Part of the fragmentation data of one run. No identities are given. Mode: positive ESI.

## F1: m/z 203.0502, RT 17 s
203.050	100
126.054	4
186.074	4
161.030	3
148.090	3
86.097	3
100.074	2
90.976	2
185.130	2
186.109	2
84.082	2
158.082	2
156.094	2
170.077	2
185.162	2
138.054	2
156.997	2
85.029	1
118.088	1
144.009	1
137.029	1
175.121	1
84.046	1
145.042	1
117.069	1
144.063	1
144.099	1
157.044	1
114.063	1
142.062	1
147.114	1
154.085	1
143.117	1
144.115	1
168.061	1
117.053	1

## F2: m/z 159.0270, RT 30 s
159.026	100
113.963	14
97.969	13
100.073	11
141.939	11
151.096	9
139.125	8
107.950	8
131.978	8
148.023	8
149.014	7
95.976	7
114.966	6
134.986	6
140.066	6
133.030	5
140.003	5
111.969	5
87.080	5
140.032	5
118.085	4

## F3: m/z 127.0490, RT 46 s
127.047	100
84.959	66
102.969	16
109.040	11

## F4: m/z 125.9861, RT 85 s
84.961	100
102.969	32
110.021	13
116.965	8
113.022	5

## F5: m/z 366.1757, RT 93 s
366.174	100
251.110	73
123.057	51
223.114	20
101.071	18
226.120	15
140.081	13
364.199	12
127.037	11
337.195	11
364.159	11
136.076	10
110.069	10
267.151	10
175.099	9
227.104	9
236.106	9
328.364	9
203.101	8
156.072	8
339.217	8
138.048	7
335.133	7
233.090	7
182.113	7
241.988	7
298.155	7
323.239	7
254.109	6
358.038	6
214.120	6
225.139	6
260.063	6
121.041	6
149.064	6
167.043	6

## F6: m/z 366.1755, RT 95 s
366.178	100
251.111	72
123.055	48
223.117	18
364.200	15
252.102	14
101.071	13
169.061	12
288.153	12
249.108	11
182.082	10
203.097	10
110.064	10
276.068	9
235.115	9
223.089	8
364.667	8
285.077	8
286.100	8
290.054	8
348.155	8
261.128	8
201.131	7
259.193	7
149.093	7
170.042	7
247.039	7
347.132	7
253.046	6
356.119	6
219.052	6
250.020	6
293.112	6
306.148	6
147.080	6
174.079	6

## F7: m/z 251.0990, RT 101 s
251.096	100
190.036	10
244.132	10
154.045	10
242.132	9
193.093	9
233.073	9
232.146	9
110.053	8
107.073	8
122.062	8
129.105	8
221.113	8
120.088	7
194.102	7
166.085	7
168.119	7
233.097	7
119.090	6
177.045	6
184.063	6
198.133	6
88.040	6
128.071	6
152.073	6
167.115	6
207.115	6
230.119	6
132.103	6
142.028	6
148.096	6
200.141	6
145.102	5
178.086	5
179.030	5
183.129	5

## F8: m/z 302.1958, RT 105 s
302.198	100
187.106	90
300.191	38
102.091	31
123.119	30
159.110	26
86.098	22
124.075	15
129.100	14
173.090	13
116.069	11
283.164	10
147.112	10
184.089	10
283.078	9
150.082	9
212.038	9
228.116	9
138.091	8
188.113	8
285.097	8
221.083	8
126.059	8
236.051	8
102.057	7
200.077	7
285.119	7
287.825	7
300.093	7
149.106	6
194.102	6
211.142	6
286.171	6
294.151	6
300.276	6
101.067	6

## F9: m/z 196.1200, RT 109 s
120.082	100
196.121	53
147.111	15
84.081	9
129.108	9
148.116	7
186.121	7
187.099	7
185.083	6
155.971	6
149.067	6
173.956	6
86.031	5
106.045	5
85.052	5
86.096	5
165.056	5
130.066	5
144.978	5
189.996	5
117.071	4
150.059	4
152.078	4
179.106	4

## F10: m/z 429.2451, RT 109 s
429.243	100
316.155	10
427.225	10
225.088	7
409.206	6
197.092	6
315.172	5
211.143	4
243.093	4
350.169	4
217.116	4
181.132	4
205.068	4
183.148	4
314.167	4
356.185	4
281.119	3
198.091	3
296.200	3
370.193	3
227.098	3
239.100	3
137.070	3
229.126	2
384.232	2
169.101	2
187.105	2
313.106	2
338.168	2
413.239	2
224.077	2
382.152	2
144.103	2
177.101	2
180.081	2
215.136	2

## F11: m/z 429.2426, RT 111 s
429.244	100
427.257	23
316.157	12
217.117	11
409.217	10
315.172	8
197.090	8
215.138	7
350.172	6
116.071	6
225.084	5
314.160	5
241.126	5
253.119	5
169.105	5
213.128	4
239.104	4
370.196	4
166.102	4
298.151	4
412.221	4
127.084	4
199.106	4
318.135	4
309.027	4
324.157	4
187.109	4
243.096	4
297.154	4
211.094	4
164.079	3
410.222	3
332.226	3
410.194	3
120.080	3
317.115	3

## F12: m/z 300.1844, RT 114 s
300.180	100
229.152	26
169.094	22
145.030	20
141.103	14
223.096	13
298.158	12
117.073	11
163.042	11
198.113	9
282.092	9
197.083	8
157.062	8
210.105	8
123.080	8
283.179	8
152.147	8
208.110	7
241.104	7
169.066	7
186.129	7
284.158	7
84.083	7
181.042	7
130.063	6
137.062	6
136.068	6
145.103	6
195.094	6
249.168	6
174.101	6
180.062	6
196.112	6
247.107	6
209.053	6
224.103	6

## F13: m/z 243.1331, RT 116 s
197.128	100
126.053	83
98.060	57
86.097	28
84.083	24
225.123	24
116.068	15
182.118	13
175.118	13
164.136	12
132.111	12
205.130	12
201.094	11
127.056	10
224.079	10
166.124	10
130.070	10
233.076	10
102.094	10
120.081	10
173.089	10
194.135	9
169.032	9
201.982	9
221.052	9
133.027	8
195.094	8
158.119	8
165.092	8
191.093	8
212.124	8
229.159	8
238.086	8

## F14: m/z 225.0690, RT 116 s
225.067	100
84.083	18
162.039	13
159.968	12
180.093	11
207.111	10
97.104	9
126.099	9
130.934	9
177.098	9
76.025	9
129.088	8
139.078	8
166.068	8
116.070	8
125.093	8
126.966	7
136.074	7
210.089	7
105.004	7
126.069	7
136.020	7
174.074	7
206.074	7
222.096	7
122.060	6
134.056	6
147.113	6
171.111	6
193.097	6
216.117	6
97.064	5
120.912	5
126.053	5
132.012	5
199.034	5

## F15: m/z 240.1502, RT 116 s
240.148	100
110.071	60
197.121	29
116.073	27
166.056	21
232.065	21
212.020	20
235.117	16
223.155	15
206.124	15
205.089	14
169.099	14
223.096	14
147.116	13
227.140	12
129.110	11
167.069	11
98.062	11
155.121	11
163.112	11
95.047	11
86.094	10
169.064	10
185.132	10
123.080	10
129.067	10
132.097	10
155.082	10
188.077	10
218.064	9

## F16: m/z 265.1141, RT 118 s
265.115	100
120.079	47
166.046	17
116.067	7
162.055	7
136.075	6
181.095	5
226.123	5
152.072	4
220.115	4
120.025	4
197.033	4
215.050	4
259.034	4
258.131	4
189.069	4
127.044	3
130.090	3
194.059	3
239.136	3
247.140	3
211.042	3
220.029	3
244.166	3
250.085	3
133.036	3
175.101	3
104.051	3
183.084	3
199.082	3
86.100	3
103.990	3
110.068	3

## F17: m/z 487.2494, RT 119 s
487.251	100
229.153	41
245.181	29
325.187	23
484.245	23
278.147	19
291.135	18
215.138	17
84.046	16
485.245	16
373.206	15
393.179	15
484.200	11
468.269	11
110.069	11
129.064	10
394.183	10
485.121	10
308.163	10
116.070	10
213.105	9
225.067	9
217.132	9
157.094	9
258.155	9
433.199	8
266.150	8
283.083	8
374.205	8
186.116	8
411.177	8
151.080	7
187.107	7
247.112	7
271.073	7
276.196	7

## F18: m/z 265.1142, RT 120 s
120.081	100
265.112	76
248.128	49
116.072	26
100.075	22
166.048	22
166.085	20
202.119	19
197.040	16
249.130	12
97.063	11
202.089	10
121.081	9
110.073	9
129.104	8
86.097	8
131.049	7
203.063	7
228.184	7
207.070	7
171.109	7
169.099	7
185.173	6
198.073	6
253.092	6
88.042	6
122.059	6
252.121	6
156.038	6
259.801	6
116.034	6
138.053	6
189.114	6
191.048	6
207.052	6
156.099	5

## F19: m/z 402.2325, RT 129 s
402.233	100
289.147	15
86.098	11
182.089	8
400.198	8
400.271	7
400.229	7
184.093	6
217.126	6
116.070	6
226.117	6
160.105	6
243.135	6
383.223	6
271.147	5
263.150	4
286.175	4
391.677	4
100.075	4
371.169	4
290.114	4
120.082	4
253.130	4
353.110	4
130.049	3
159.112	3
194.089	3
279.106	3
325.177	3
301.185	3
343.179	3
190.082	3
212.088	3
260.126	3
320.158	3
174.039	3

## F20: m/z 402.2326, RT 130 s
402.233	100
289.148	21
400.203	15
263.136	14
116.070	13
130.049	9
86.098	8
382.181	7
400.247	6
120.083	6
183.115	6
211.103	6
209.125	6
400.103	6
290.148	6
325.182	5
343.194	5
104.051	5
142.097	5
102.057	5
264.144	5
288.162	5
310.133	5
110.072	5
239.230	5
226.116	4
176.080	4
272.135	4
256.132	4
203.084	4
243.129	4
313.686	4
148.083	4
185.090	4
217.117	4
361.034	4

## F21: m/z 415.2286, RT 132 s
415.227	100
187.104	12
215.141	9
179.077	8
339.222	8
116.070	8
303.152	7
197.093	7
293.110	7
199.102	6
398.201	6
198.089	6
156.076	6
197.127	6
413.182	5
128.082	5
336.196	5
165.106	5
229.151	5
201.110	5
136.072	5
302.143	5
399.205	5
226.074	5
195.116	4
285.120	4
112.088	4
342.213	4
171.113	4
143.112	4
169.130	4
259.127	4
299.117	4
356.180	4
256.136	4
338.176	4

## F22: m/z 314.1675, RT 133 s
182.116	100
314.165	70
203.082	64
154.119	61
235.127	57
215.141	51
312.154	51
236.169	49
297.147	48
312.081	43
116.072	41
312.127	41
86.099	39
129.107	39
295.117	39
169.101	38
183.121	37
290.143	37
181.098	35
269.080	34
227.031	32
157.069	32
239.109	32
294.138	32
195.139	31
241.099	31
295.146	31
184.081	29
238.191	29
249.142	29
284.126	28
291.030	28
187.142	27
285.167	27
298.155	27
112.075	27

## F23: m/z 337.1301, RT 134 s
134.097	100
99.080	89
335.106	83
116.069	69
173.131	69
299.133	57
86.099	52
123.044	51
237.143	51
335.156	48
163.077	46
317.137	46
201.126	43
322.190	43
285.175	38
129.071	36
121.066	35
270.147	35
320.146	35
262.118	34
335.057	34
272.174	34
329.197	34
229.154	32
81.074	31
237.086	31
327.666	30
219.139	29
264.157	29
275.148	29
319.077	29
93.072	28
289.101	28
301.103	28
317.172	28
213.119	27

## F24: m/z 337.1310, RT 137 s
299.128	100
335.109	50
163.075	36
120.081	33
317.137	31
175.073	28
123.046	26
134.096	23
237.153	21
319.127	20
337.131	19
176.076	18
193.084	18
300.128	18
117.071	17
237.123	16
186.133	16
147.079	14
318.131	14
201.085	14
86.093	14
99.082	13
191.106	13
204.055	12
293.131	12
301.184	12
335.172	12
206.104	11
162.059	11
149.046	11
129.103	11
101.060	11
107.050	11
164.080	10
241.154	10
319.156	10

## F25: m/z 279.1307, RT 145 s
279.130	100
166.049	13
86.096	12
120.079	10
262.119	9
207.215	9
84.081	6
225.122	5
231.177	5
200.164	5
268.124	5
218.100	5
221.118	5
207.111	5
127.088	5
166.025	5
166.087	5
276.766	5
162.091	5
217.068	5
248.140	5
264.829	5
154.128	4
158.062	4
236.094	4
231.150	4
103.055	4
130.069	4
209.164	4
225.173	4
232.054	4
249.127	4
129.098	4
159.092	4
174.119	4
179.177	4

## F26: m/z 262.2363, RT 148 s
262.237	100
116.071	5
215.120	4
243.106	4
120.082	4
234.124	3
86.099	3
244.128	3
151.074	3
227.122	3
143.030	3
205.054	3
255.824	3
257.151	3
81.070	2
136.076	2
165.103	2
183.101	2
207.090	2
247.117	2
253.027	2
256.181	2
259.135	2
207.135	2
228.049	2
119.089	2
165.907	2
177.051	2
210.089	2
165.126	2
188.102	2
233.105	2
162.101	2
250.146	2

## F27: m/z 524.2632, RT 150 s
524.263	100
217.123	29
522.255	27
150.093	24
521.259	23
116.068	23
409.205	22
173.094	20
314.172	20
345.182	20
229.115	19
263.137	18
301.178	18
215.138	17
213.125	17
226.115	16
381.209	15
470.705	15
501.191	15
202.123	14
513.285	14
254.162	14
296.136	14
297.154	14
306.102	14
308.103	14
156.043	13
244.119	13
368.230	13
229.156	13
218.114	13
320.189	13
413.246	13
288.133	13
326.185	13
181.137	12

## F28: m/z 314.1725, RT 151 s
314.171	100
86.099	36
294.130	23
250.110	20
185.127	20
295.030	17
312.180	17
104.054	16
186.077	15
121.101	14
193.094	14
110.069	13
295.208	12
237.082	12
167.074	12
179.032	12
219.136	11
156.932	10
233.105	10
128.068	10
171.114	10
185.164	10
207.125	10
120.076	10
139.089	10
233.129	10
277.123	10
259.118	9
294.206	9
156.134	9
229.073	9
162.965	9
166.093	9
312.107	9
131.085	8
286.903	8

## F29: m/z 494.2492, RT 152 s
494.251	100
491.285	30
215.137	20
214.105	16
178.085	16
492.232	13
129.102	13
345.172	11
116.069	10
379.184	10
457.210	9
440.209	9
187.109	8
492.285	8
293.141	8
376.218	8
380.188	7
196.094	7
120.078	7
247.140	7
130.051	6
218.052	6
245.113	6
297.152	6
213.121	6
140.071	6
346.194	6
475.208	6
476.226	6
126.125	6
277.160	6
315.184	6
136.074	5
193.097	5
202.130	5
204.105	5

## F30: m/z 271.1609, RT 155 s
140.070	100
112.076	65
116.072	39
141.069	21
207.103	18
224.086	17
253.140	16
147.117	13
172.135	13
174.082	13
238.059	13
262.127	13
126.092	12
180.091	11
211.036	11
258.113	11
128.106	11
130.084	11
139.086	11
142.070	11
174.143	11
213.126	11
111.045	10
132.043	10
154.047	10
159.117	10
225.155	10
252.095	10
174.061	10
185.078	10
193.102	10
117.074	10
129.057	10
223.109	10
133.099	9
199.117	9

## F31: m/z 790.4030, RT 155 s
231.133	100
790.407	37
213.124	16
156.066	12
232.139	10
299.119	9
281.114	7
221.094	6
362.204	6
317.131	6
215.140	6
415.253	6
781.898	5
197.125	5
180.063	4
717.418	4

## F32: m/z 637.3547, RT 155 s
314.170	100
217.119	27
635.345	25
315.173	15
211.107	11
637.355	11
296.153	8
362.206	8
324.192	7
195.111	5
247.140	5
213.118	4
314.122	4

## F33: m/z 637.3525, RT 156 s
314.169	100
635.340	37
217.119	22
637.353	18
315.170	16
211.108	15
324.191	8
617.331	5
247.141	5
362.204	5
427.253	4

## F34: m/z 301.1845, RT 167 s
241.155	100
223.142	82
242.161	64
180.102	53
172.132	36
116.071	33
301.181	27
137.094	26
299.173	25
299.139	25
154.127	24
267.162	22
213.143	20
223.100	20
121.059	18
283.072	18
283.186	18
270.091	17
225.040	17
227.140	17
264.166	17
140.052	16
159.106	16
163.144	16
217.123	16
257.110	16
299.099	16
136.072	15
254.084	15
240.122	15
249.178	15
271.113	15
131.086	14
159.080	14
198.150	14
248.139	14

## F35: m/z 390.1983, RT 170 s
390.197	100
293.144	19
247.144	12
180.061	9
388.172	9
313.151	8
314.155	6
388.210	6
227.137	5
116.068	5
291.166	4
372.218	4
138.054	3
213.102	3
292.815	3
309.210	3
175.105	3
271.115	3
274.117	3
290.182	3
213.126	3
295.150	3
167.919	3
238.187	3
371.199	3
371.252	3
120.079	3
166.086	3
211.118	3
213.152	3
273.117	3
155.119	2
255.129	2
242.131	2
293.092	2
129.104	2

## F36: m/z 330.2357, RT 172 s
330.232	100
116.074	31
86.098	26
199.144	26
154.119	21
182.078	16
120.081	14
297.132	14
131.086	14
313.141	14
214.148	13
81.069	13
252.195	13
311.185	13
117.070	12
196.120	12
198.113	12
207.108	12
265.249	12
275.127	12
267.147	11
209.133	11
115.983	11
134.061	11
191.054	11
328.200	11
115.078	10
203.131	10
297.168	10
181.063	10
328.172	10
287.159	10
313.176	10
146.068	9
242.025	9
250.126	9

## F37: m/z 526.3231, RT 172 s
526.322	100
197.127	25
183.150	20
312.188	19
211.140	15
294.181	15
217.117	14
215.136	14
116.071	13
393.250	13
411.256	11
169.133	8
284.159	7
523.261	6
166.085	6
304.213	5
367.255	5
524.199	5
313.195	5
523.316	5
313.138	5
493.151	5
126.055	5
212.129	5
86.098	5
120.081	5
330.204	5
428.254	5
523.178	5
201.115	4
319.119	4
259.133	4
508.316	4
143.087	4
381.663	4
222.152	4

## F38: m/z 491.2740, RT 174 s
491.276	100
145.060	87
263.137	35
130.048	19
489.231	11
102.058	9
213.121	9
293.206	8
489.202	8
120.077	8
210.091	7
486.745	6
146.066	6
375.179	6
471.227	6
277.111	6
489.264	6
229.097	6
264.144	5
372.146	5
127.048	5
372.213	5
488.285	5
262.156	5
223.162	5
181.095	5
351.213	5
215.126	4
308.181	4
310.210	4
383.309	4
474.211	4
476.190	4
122.028	4
460.126	4
261.121	4

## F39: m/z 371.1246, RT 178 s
166.086	100
291.167	36
148.074	21
292.172	10
167.084	9
273.159	8
369.221	7
116.072	5

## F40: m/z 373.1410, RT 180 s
166.085	100
293.181	54
291.170	43
168.101	43
294.186	21
150.091	16
86.097	16
148.071	15
170.098	13
273.155	13
371.117	11
276.178	11
169.100	10
337.197	10
116.072	10
149.074	9
162.104	8
275.169	8
371.156	8
228.029	8
224.126	7
126.090	7
130.049	7
173.135	7
119.084	7
228.133	7
108.080	7
155.084	7
205.120	7
262.110	7
120.082	7
231.141	6
195.121	6
366.211	6
210.087	6
359.090	6

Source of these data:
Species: Mus musculus
Acquired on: maXis
Method: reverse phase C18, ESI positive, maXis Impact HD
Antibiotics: none
Treatment: high-fat diet
Genotype: Iga knockout
Health: FVB, NASH driven HCC, no IgA
Time: 5 months
Strain: FVB
Material: feces
Extract: ethanol-water (9:1)
Project: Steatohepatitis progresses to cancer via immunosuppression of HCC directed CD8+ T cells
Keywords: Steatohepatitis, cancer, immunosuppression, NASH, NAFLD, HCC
